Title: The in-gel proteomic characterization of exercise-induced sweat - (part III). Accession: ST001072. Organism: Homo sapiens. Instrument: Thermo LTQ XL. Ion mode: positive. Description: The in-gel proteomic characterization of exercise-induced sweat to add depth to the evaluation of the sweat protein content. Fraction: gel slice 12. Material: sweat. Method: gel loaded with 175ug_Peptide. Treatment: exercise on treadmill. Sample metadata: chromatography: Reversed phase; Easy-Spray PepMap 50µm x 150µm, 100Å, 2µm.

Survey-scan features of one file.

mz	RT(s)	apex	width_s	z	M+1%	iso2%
1011.722	471	6.0e2	154	-	-	-
500.814	481	1.5e3	85	-	-	-
375.880	481	1.4e3	257	-	-	-
354.930	481	9.5e2	38	-	-	-
489.930	481	6.6e2	48	-	-	-
865.798	481	6.1e2	69	-	-	-
377.933	481	5.7e2	191	-	-	-
534.971	481	4.1e2	56	-	-	-
495.829	481	3.4e2	52	-	-	-
491.848	490	1.7e3	219	-	-	-
578.835	490	1.1e3	163	-	-	-
513.813	490	1.0e3	219	-	-	-
610.821	490	7.5e2	59	-	-	-
382.880	490	6.9e2	47	-	-	-
473.843	490	5.5e2	106	-	-	-
853.786	490	4.9e2	56	-	-	-
404.832	490	4.5e2	38	-	-	-
575.795	500	9.3e2	200	-	-	-
839.774	500	5.7e2	71	-	-	-
696.806	500	4.0e2	48	-	-	-
1098.757	510	7.4e2	134	-	-	-
885.755	510	6.2e2	144	-	-	-
631.799	510	5.1e2	96	-	-	-
529.802	510	5.0e2	48	-	-	-
403.964	510	4.5e2	106	-	-	-
421.004	518	6.3e2	198	-	-	-
571.889	518	6.1e2	77	-	-	-
636.798	518	6.1e2	52	-	-	-
1033.710	518	5.4e2	59	-	-	-
859.806	518	4.8e2	106	-	-	-
576.888	518	4.8e2	172	-	-	-
536.851	518	4.7e2	96	-	-	-
361.890	523	9.1e2	238	-	-	-
366.885	523	8.4e2	210	-	-	-
465.842	523	6.0e2	229	-	-	-
614.866	523	5.3e2	228	-	-	-
636.847	523	4.7e2	77	-	-	-
642.788	523	4.7e2	86	-	-	-
748.816	523	4.4e2	67	-	-	-
460.870	530	7.2e2	77	-	-	-
405.831	530	6.3e2	219	-	-	-
732.753	530	5.7e2	154	-	-	-
723.827	530	5.1e2	96	-	-	-
363.861	530	4.9e2	173	-	-	-
872.704	530	4.9e2	67	-	-	-
526.847	530	4.3e2	48	-	-	-
899.774	530	4.2e2	67	-	-	-
521.793	530	3.9e2	38	-	-	-
460.952	539	8.2e2	135	-	-	-
731.857	539	6.4e2	96	-	-	-
682.817	539	5.9e2	117	-	-	-
380.884	548	1.0e3	228	-	-	-
462.895	548	6.6e2	115	-	-	-
525.939	548	5.2e2	202	-	-	-
437.888	548	5.2e2	96	-	-	-
373.884	558	1.6e3	247	-	-	-
886.762	558	7.9e2	106	-	-	-
504.107	558	6.5e2	219	-	-	-
459.917	558	6.3e2	115	-	-	-
536.832	558	5.9e2	182	-	-	-
469.877	558	5.6e2	77	-	-	-
747.831	558	5.6e2	219	-	-	-
870.791	558	5.4e2	163	-	-	-
905.744	558	4.9e2	117	-	-	-
626.833	558	4.4e2	86	-	-	-
481.900	558	4.3e2	86	-	-	-
587.830	567	2.5e3	266	-	-	-
469.866	567	2.3e3	266	-	-	-
612.841	567	1.0e3	177	-	-	-
767.790	567	8.5e2	219	-	-	-
460.870	567	6.6e2	97	-	-	-
713.874	567	6.0e2	105	-	-	-
732.820	567	5.2e2	86	-	-	-
619.842	567	5.0e2	106	-	-	-
393.890	567	4.3e2	73	-	-	-
446.882	577	7.1e2	96	-	-	-
986.761	577	5.7e2	106	-	-	-
715.811	577	4.9e2	77	-	-	-
582.802	577	4.7e2	58	-	-	-
738.770	586	4.1e3	257	1	29	-
750.764	586	1.2e3	247	-	-	-
584.791	586	8.5e2	228	-	-	-
593.847	586	7.2e2	210	-	-	-
455.877	586	5.9e2	144	-	-	-
395.849	586	4.8e2	140	-	-	-
820.787	586	4.5e2	106	-	-	-
434.906	596	6.1e3	257	-	-	-
464.872	596	3.1e3	275	-	-	-
507.820	596	2.7e3	266	-	-	-
603.803	596	1.3e3	191	-	-	-
368.876	596	1.2e3	86	-	-	-
577.127	596	6.2e2	210	-	-	-
402.982	596	6.2e2	92	-	-	-
652.863	596	6.1e2	67	-	-	-
360.865	596	5.9e2	181	-	-	-
884.701	596	5.8e2	173	-	-	-
656.805	596	5.4e2	121	-	-	-
367.993	596	4.3e2	104	-	-	-
416.902	606	5.1e3	266	-	-	-
843.768	606	1.6e3	247	-	-	-
